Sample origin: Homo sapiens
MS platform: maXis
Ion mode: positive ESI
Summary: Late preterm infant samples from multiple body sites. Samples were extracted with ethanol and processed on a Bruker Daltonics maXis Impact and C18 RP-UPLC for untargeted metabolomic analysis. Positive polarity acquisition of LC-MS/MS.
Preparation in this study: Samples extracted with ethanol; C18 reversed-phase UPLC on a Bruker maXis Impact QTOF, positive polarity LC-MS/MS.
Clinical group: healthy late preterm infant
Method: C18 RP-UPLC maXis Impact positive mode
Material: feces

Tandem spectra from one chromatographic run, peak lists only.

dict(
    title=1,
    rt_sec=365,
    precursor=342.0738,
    mz_array=[95.0479,105.0313,105.0665,106.0356,149.0562,150.0593,150.9806,163.0710,168.9909,195.0046,197.0047,200.9823,212.9781,215.0159,220.9829,230.9897,238.9940,265.0038,283.0184,285.0192],
    intensity_array=[5,100,2,5,55,8,14,16,6,8,3,3,15,4,3,5,15,3,20,2]
)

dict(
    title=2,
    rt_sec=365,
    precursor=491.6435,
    mz_array=[105.0310,106.0340,149.0558,150.0590,178.9975,184.0688,197.0074,215.0170,267.0473,273.0717,285.0574,334.0879,335.0913,336.0855,345.0551,371.0712,372.0749,389.0811,390.0844,475.0952,476.0981],
    intensity_array=[42,3,68,7,4,6,7,12,6,3,11,100,12,2,4,13,3,10,2,29,8]
)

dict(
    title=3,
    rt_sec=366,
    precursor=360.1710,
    mz_array=[105.0309,106.0342,149.0557,150.0588,163.0709],
    intensity_array=[34,3,100,10,5]
)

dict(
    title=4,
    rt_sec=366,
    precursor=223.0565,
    mz_array=[77.0375,95.0473,98.9716,100.9860,105.0315,106.0395,123.0060,130.9977,134.9915,149.0074,149.0581,160.9861,163.0229,167.0200,178.9974,180.0022,184.0021,197.0059,198.0114,215.0172,216.0228,220.0139],
    intensity_array=[10,15,3,3,65,5,2,2,3,10,3,18,5,3,35,4,3,62,3,100,6,2]
)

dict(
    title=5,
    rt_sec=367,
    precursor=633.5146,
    mz_array=[97.0990,105.0313,111.1139,139.1082,147.1136,149.0558,150.0586,155.1381,179.1390,227.1201,245.2199,263.2307,264.2342,281.2396,282.2432,299.2500,315.1143,317.1276,319.2141,334.0890,337.0950,338.1005],
    intensity_array=[4,3,4,3,3,100,10,3,3,3,9,15,3,28,5,18,4,5,5,5,39,9]
)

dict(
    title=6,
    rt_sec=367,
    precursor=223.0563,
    mz_array=[56.9675,77.0371,79.0546,95.0466,100.9867,105.0323,118.9996,130.9984,137.0098,149.0077,149.0520,160.9867,167.0172,178.9978,181.0310,197.0066,198.0101,199.0098,213.0769,214.9754,215.0171,216.0183],
    intensity_array=[3,10,3,15,4,75,7,6,2,10,2,16,5,41,4,58,3,3,2,2,100,7]
)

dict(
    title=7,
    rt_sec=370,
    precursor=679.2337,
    mz_array=[337.0958,338.0985,363.1118,365.1259,366.1284,367.1272,676.4438,677.4301],
    intensity_array=[49,10,2,100,22,3,4,8]
)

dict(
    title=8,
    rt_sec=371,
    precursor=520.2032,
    mz_array=[99.0419,105.0308,149.0556,150.0589,193.0805,271.0656,337.1189],
    intensity_array=[3,11,100,10,7,2,5]
)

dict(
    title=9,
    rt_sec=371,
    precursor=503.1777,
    mz_array=[99.0418,105.0306,149.0555,150.0589,193.0797,282.0753],
    intensity_array=[3,12,100,11,5,3]
)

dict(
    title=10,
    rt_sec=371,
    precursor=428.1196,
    mz_array=[99.0404,105.0307,106.0334,127.0349,145.0138,149.0560,150.0578,160.9875,163.0238,178.9992,181.0321,197.0063,215.0154,219.0552,245.0278,263.0342,267.0473,271.0657,272.0678,285.0582,289.0502,367.0574],
    intensity_array=[8,81,8,12,7,34,6,5,17,9,18,13,26,5,23,44,17,100,5,28,11,5]
)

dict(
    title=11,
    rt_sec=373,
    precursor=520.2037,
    mz_array=[99.0409,105.0308,149.0554,150.0585,184.0678,193.0802,337.1186],
    intensity_array=[3,10,100,10,22,7,3]
)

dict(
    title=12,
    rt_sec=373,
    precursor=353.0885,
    mz_array=[79.0536,81.0692,93.0676,95.0838,105.0658,107.0832,109.0986,133.0987,135.1132,136.9955,140.9908,147.1135,149.0564,149.1267,151.1083,164.9888,197.0059,215.0164,233.0721,234.0745,296.2462,351.2096],
    intensity_array=[4,7,4,7,5,4,5,4,8,7,5,7,8,6,8,7,5,7,100,9,8,5]
)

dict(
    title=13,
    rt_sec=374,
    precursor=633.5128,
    mz_array=[97.0980,109.0983,111.1130,123.1132,141.1232,149.0556,150.0599,151.1073,155.1392,161.1275,179.1384,193.1532,235.2348,245.2193,253.2453,263.2289,279.2238,281.2388,282.2430,299.2495,300.2530,337.0952],
    intensity_array=[10,10,7,8,14,54,6,8,18,8,9,6,7,20,19,28,12,67,13,100,17,23]
)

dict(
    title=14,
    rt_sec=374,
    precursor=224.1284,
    mz_array=[77.0341,95.0835,98.9732,100.9884,105.0312,112.9883,130.9977,149.0088,155.0336,160.9857,163.0213,167.0160,178.9969,197.0063,198.0088,213.0733,215.0169,216.0188,217.0648],
    intensity_array=[7,6,15,6,90,8,31,27,6,20,10,21,42,66,8,10,100,14,8]
)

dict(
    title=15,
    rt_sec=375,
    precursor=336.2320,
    mz_array=[81.0673,101.0144,105.0311,106.0336,127.0714,149.0092,149.0557,150.0590,151.0614,151.1087,160.9872,163.0703,178.9959,194.1485,197.0057,209.0531,215.0155,216.0217,231.0825,247.0787,267.0509,285.0564],
    intensity_array=[6,4,100,14,5,8,88,27,14,4,8,5,16,5,36,11,56,6,5,8,7,14]
)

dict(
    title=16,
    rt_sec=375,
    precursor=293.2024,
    mz_array=[81.0687,91.0521,93.0688,95.0468,95.0826,105.0309,105.0691,107.0462,107.0819,119.0830,121.0621,145.0986,149.0897,151.1071,152.1110,165.1236,177.1215,197.0082,215.0155,223.1255,237.1382,293.2021],
    intensity_array=[3,6,5,16,5,6,3,4,6,4,5,5,5,59,4,8,4,6,8,3,3,100]
)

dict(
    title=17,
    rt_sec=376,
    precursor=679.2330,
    mz_array=[337.0951,338.0964,365.1248,366.1283,367.1344,677.4307],
    intensity_array=[42,9,100,19,3,3]
)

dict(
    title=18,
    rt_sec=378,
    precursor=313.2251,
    mz_array=[105.0305,149.0550,150.0590,293.2023,313.2254],
    intensity_array=[38,100,6,5,17]
)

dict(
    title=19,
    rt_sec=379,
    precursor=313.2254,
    mz_array=[105.0305,149.0549,150.0587,293.2015,313.2258],
    intensity_array=[35,100,6,5,17]
)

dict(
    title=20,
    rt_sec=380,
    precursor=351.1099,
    mz_array=[81.0670,85.0994,89.0586,93.0680,105.0287,105.0657,107.0814,109.0969,113.0179,119.0811,133.0810,145.0980,149.0542,151.1031,177.1030,195.1218,208.1251,215.0115,290.2034,334.9930,349.2010,351.1094],
    intensity_array=[4,7,11,3,4,3,3,3,3,4,9,4,8,4,3,3,7,3,3,5,3,100]
)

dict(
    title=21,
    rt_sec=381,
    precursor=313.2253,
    mz_array=[105.0306,149.0552,150.0582,293.2016,313.2255],
    intensity_array=[35,100,5,3,18]
)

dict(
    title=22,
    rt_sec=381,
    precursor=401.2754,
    mz_array=[105.0312,147.0397,149.0560,163.0693,271.0633,289.0714,345.1322,399.2979,401.2757],
    intensity_array=[1,1,1,1,1,1,3,1,100]
)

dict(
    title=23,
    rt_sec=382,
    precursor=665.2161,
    mz_array=[335.1169,337.0943,338.0980,351.1096,352.1126,353.1153],
    intensity_array=[2,73,14,100,21,2]
)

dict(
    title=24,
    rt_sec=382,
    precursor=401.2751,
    mz_array=[105.0305,149.0558,155.0675,156.0751,157.0805,163.0674,204.0361,212.1364,271.0630,289.0702,345.1339,346.1410,399.1741,399.2991,401.2751],
    intensity_array=[2,2,2,2,1,1,1,1,1,1,4,1,3,1,100]
)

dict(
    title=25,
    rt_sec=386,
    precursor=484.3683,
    mz_array=[89.0565,105.0300,109.0611,133.0826,149.0541,177.1071,215.0125,229.2084,334.0809,383.2860,401.2932,405.1490,409.0365,419.3066,423.1609,429.2873,430.2867,447.2972,461.1713,465.3081,466.3055,479.1862],
    intensity_array=[38,27,18,100,19,18,16,17,19,17,31,30,16,34,32,43,20,69,47,18,21,23]
)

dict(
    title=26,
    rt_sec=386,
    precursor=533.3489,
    mz_array=[105.0302,113.0558,149.0545,150.0579,193.0790,351.1321,533.3511],
    intensity_array=[8,3,100,8,10,4,16]
)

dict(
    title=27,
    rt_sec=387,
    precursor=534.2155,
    mz_array=[105.0302,113.0557,149.0546,150.0578,193.0796,351.1318,461.1733],
    intensity_array=[9,3,100,11,9,3,2]
)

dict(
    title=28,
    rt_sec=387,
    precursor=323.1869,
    mz_array=[109.0012,136.9951,137.9983,155.0052,211.0654],
    intensity_array=[10,100,3,13,5]
)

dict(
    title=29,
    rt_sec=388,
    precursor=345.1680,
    mz_array=[77.0373,81.0695,95.0438,105.0298,106.0322,149.0062,149.0541,158.9776,163.0689,164.0751,167.0188,176.9854,207.0439,210.9600,215.0370,228.9700,233.0471,267.0206,275.1427,289.1076,290.1119,345.1687],
    intensity_array=[1,1,2,29,3,2,2,1,28,3,1,1,1,1,6,1,14,1,1,47,5,100]
)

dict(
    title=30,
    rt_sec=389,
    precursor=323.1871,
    mz_array=[109.0010,136.9949,137.9978,155.0047,211.0656],
    intensity_array=[10,100,3,14,3]
)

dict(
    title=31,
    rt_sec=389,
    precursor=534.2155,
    mz_array=[105.0301,113.0562,149.0545,150.0575,193.0790,351.1305,443.1613,461.1710,531.3441,532.3472],
    intensity_array=[10,4,100,10,11,3,4,9,6,2]
)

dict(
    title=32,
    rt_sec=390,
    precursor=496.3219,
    mz_array=[86.0940,104.1034,124.9953,184.0664,185.0696,258.1003,313.2618,478.3123,496.3223],
    intensity_array=[5,23,6,100,6,3,5,4,19]
)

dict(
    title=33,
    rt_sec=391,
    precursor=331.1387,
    mz_array=[105.0291,106.0333,149.0540,150.0570,331.1404],
    intensity_array=[27,3,100,10,3]
)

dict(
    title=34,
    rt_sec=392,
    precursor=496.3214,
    mz_array=[86.0935,104.1032,124.9951,184.0662,185.0694,258.1001,313.2620,478.3118,496.3214],
    intensity_array=[6,25,7,100,7,3,5,4,17]
)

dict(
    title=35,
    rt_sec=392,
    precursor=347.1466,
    mz_array=[105.0316,145.0962,155.0626,160.9543,163.0696,178.9666,217.0151,235.0247,236.0269,289.1027,291.0869,292.0854,345.1655,347.1470],
    intensity_array=[6,5,35,4,5,6,6,74,6,6,100,11,11,63]
)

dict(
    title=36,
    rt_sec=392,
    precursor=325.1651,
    mz_array=[98.9808,105.0285,109.0023,110.9798,116.9900,128.9898,136.9947,138.9736,155.0036,156.9838,157.9879,213.0443],
    intensity_array=[49,2,3,19,2,3,11,64,3,100,3,7]
)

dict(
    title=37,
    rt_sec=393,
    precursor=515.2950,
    mz_array=[86.0930,104.1033,133.0817,146.9756,149.0542,163.0670,184.0648,187.0993,198.9615,211.1964,212.0862,216.9700,313.2628,314.2652,449.1843,459.2319,460.2439,478.3077,485.7549,486.2593,513.2599,513.3367],
    intensity_array=[13,81,6,29,20,9,9,7,7,8,7,10,44,7,8,100,14,20,7,8,8,17]
)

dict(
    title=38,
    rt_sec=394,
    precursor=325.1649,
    mz_array=[84.0777,98.9795,105.0298,106.0339,109.0965,110.9796,116.9872,133.1005,135.1106,136.9949,138.9738,155.0037,156.9835,157.9870,163.0687,184.0692,197.0016,213.0461,215.0139],
    intensity_array=[3,37,13,3,3,21,3,3,3,15,55,5,100,3,4,4,4,7,8]
)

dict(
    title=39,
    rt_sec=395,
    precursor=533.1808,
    mz_array=[105.0295,106.0327,160.9839,163.0689,164.0724,178.9947,197.0044,215.0143,301.0983,341.0558,359.0668,362.1139,363.1171,399.0963,400.1002,503.1188,504.1222,505.1253,521.1282,522.1312],
    intensity_array=[88,8,2,71,9,4,7,13,2,2,5,82,11,9,3,100,32,6,13,4]
)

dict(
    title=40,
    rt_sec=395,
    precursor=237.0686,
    mz_array=[77.0357,95.0452,105.0298,106.0325,112.9872,115.0031,116.9959,130.9962,149.0050,150.9775,151.0219,160.9842,163.0694,167.0116,178.9939,179.9979,197.0045,198.0075,215.0138,216.0181,219.0064],
    intensity_array=[5,10,100,7,3,2,2,5,6,3,3,8,7,2,29,2,44,4,80,7,2]
)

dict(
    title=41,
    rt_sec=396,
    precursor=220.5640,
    mz_array=[77.0367,95.0473,105.0307,106.0347,116.9976,150.9784,151.9825,160.9854,168.9859,178.9943,179.9962,197.0054,198.0083,212.9790,215.0137],
    intensity_array=[19,14,68,9,4,20,4,12,6,28,6,66,5,5,100]
)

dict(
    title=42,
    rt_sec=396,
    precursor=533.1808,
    mz_array=[105.0295,106.0332,163.0689,164.0723,178.9944,197.0043,215.0140,313.0845,341.0550,359.0661,362.1134,363.1177,364.1097,399.0952,400.0992,503.1182,504.1217,505.1234,507.1125,521.1281,522.1302,531.3447],
    intensity_array=[98,8,74,8,4,8,15,2,2,6,75,9,2,11,2,100,30,7,2,12,4,3]
)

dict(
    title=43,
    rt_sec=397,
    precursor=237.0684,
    mz_array=[77.0354,95.0455,98.9731,105.0295,106.0335,115.0001,116.9986,130.9963,149.0069,160.9848,163.0704,167.0179,178.9950,197.0049,198.0074,214.9710,215.0141,216.0173,233.0249],
    intensity_array=[8,14,2,100,6,2,2,4,7,10,7,6,27,50,3,3,76,7,7]
)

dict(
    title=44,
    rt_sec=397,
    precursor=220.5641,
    mz_array=[56.9660,77.0366,95.0449,105.0303,116.9940,150.9789,151.0690,160.9854,165.9745,168.9887,178.9938,183.9975,197.0042,199.0386,209.0200,215.0139,216.0154],
    intensity_array=[4,17,9,68,4,17,5,17,4,4,25,4,64,4,4,100,9]
)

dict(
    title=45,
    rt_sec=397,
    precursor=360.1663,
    mz_array=[95.0451,105.0294,106.0335,163.0688,164.0718,178.9940,197.0045,215.0135],
    intensity_array=[2,100,6,96,8,4,7,12]
)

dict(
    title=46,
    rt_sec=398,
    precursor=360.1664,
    mz_array=[95.0462,105.0294,106.0329,163.0689,164.0720,178.9948,197.0047,215.0136],
    intensity_array=[3,100,8,99,9,3,5,10]
)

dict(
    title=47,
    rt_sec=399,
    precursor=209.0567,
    mz_array=[95.0466,105.0300,107.0819,130.9960,149.0534,178.9902,197.0026],
    intensity_array=[12,100,5,6,49,6,10]
)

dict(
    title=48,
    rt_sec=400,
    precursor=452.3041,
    mz_array=[89.0568,101.0909,105.0295,107.0659,111.0394,145.1166,146.1207,149.0540,155.0638,156.0676,157.0801,163.0693,163.1262,164.0733,173.0739,217.0975,255.1485,261.1223,295.0605,317.1830,318.1869,331.1368],
    intensity_array=[21,5,12,6,11,24,3,9,100,8,23,7,36,4,14,13,10,8,13,18,3,6]
)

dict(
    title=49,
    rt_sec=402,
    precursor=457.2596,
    mz_array=[149.0536,313.1504,419.1635,437.1744,454.1757,455.1723,457.2601],
    intensity_array=[1,1,1,1,6,2,100]
)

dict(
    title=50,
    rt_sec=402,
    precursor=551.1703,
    mz_array=[105.0299,149.0539,150.0574,163.0687,193.0779,475.1858],
    intensity_array=[11,100,9,3,7,3]
)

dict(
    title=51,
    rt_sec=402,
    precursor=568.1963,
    mz_array=[105.0297,149.0538,150.0573,193.0788,199.1728,227.1670,233.0692,340.2461,381.0789],
    intensity_array=[9,100,9,10,3,8,3,4,2]
)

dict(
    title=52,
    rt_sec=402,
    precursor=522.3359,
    mz_array=[86.0935,104.1032,105.0290,105.1065,124.9947,163.0693,184.0660,185.0690,258.0996,339.2774,504.3278,522.3356],
    intensity_array=[3,23,2,2,6,2,100,5,3,4,4,20]
)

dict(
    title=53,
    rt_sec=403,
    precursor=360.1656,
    mz_array=[105.0293,106.0325,163.0685,164.0715,178.9942,197.0038,215.0135],
    intensity_array=[93,7,100,10,3,5,10]
)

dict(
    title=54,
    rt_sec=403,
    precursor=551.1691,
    mz_array=[105.0296,149.0536,150.0571,163.0690,193.0774,333.0800,548.3597],
    intensity_array=[11,100,10,8,7,2,3]
)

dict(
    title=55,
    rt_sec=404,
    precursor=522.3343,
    mz_array=[86.0929,104.1023,105.0297,124.9948,149.0524,163.0677,180.9826,184.0653,185.0692,234.9933,244.9720,262.9844,339.2774,348.0966,354.1251,362.1135,399.0990,487.1443,488.1436,503.1179,504.3228,522.3365],
    intensity_array=[4,22,18,5,4,17,4,100,5,6,4,8,5,4,5,3,3,10,3,5,3,18]
)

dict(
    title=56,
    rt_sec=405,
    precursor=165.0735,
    mz_array=[77.0363,78.0397,95.0454,96.0488,105.0306,106.0337],
    intensity_array=[23,2,33,3,100,14]
)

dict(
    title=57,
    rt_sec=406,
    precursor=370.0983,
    mz_array=[95.0447,105.0292,106.0325,163.0679,164.0722,209.0166,253.0052,311.0443,316.9948],
    intensity_array=[4,100,7,41,5,3,7,3,3]
)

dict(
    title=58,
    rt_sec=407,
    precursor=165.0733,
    mz_array=[77.0360,78.0395,95.0452,96.0485,105.0305,106.0333],
    intensity_array=[22,2,34,4,100,15]
)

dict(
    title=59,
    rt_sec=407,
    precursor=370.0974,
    mz_array=[95.0454,105.0290,106.0326,163.0681,164.0704,212.9742,253.0043,311.0442,316.9944],
    intensity_array=[2,100,8,43,2,3,7,3,2]
)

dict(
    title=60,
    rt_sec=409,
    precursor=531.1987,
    mz_array=[105.0287,106.0320,149.0525,163.0677,164.0712,178.9931,197.0030,215.0121,249.0852,261.0655,295.0710,301.0958,319.0341,362.1113,363.1142,381.0837,399.0931,400.0967,503.1148,504.1186,521.1246,522.1280],
    intensity_array=[76,7,7,100,11,5,8,12,5,6,4,34,11,88,6,13,57,12,87,26,41,11]
)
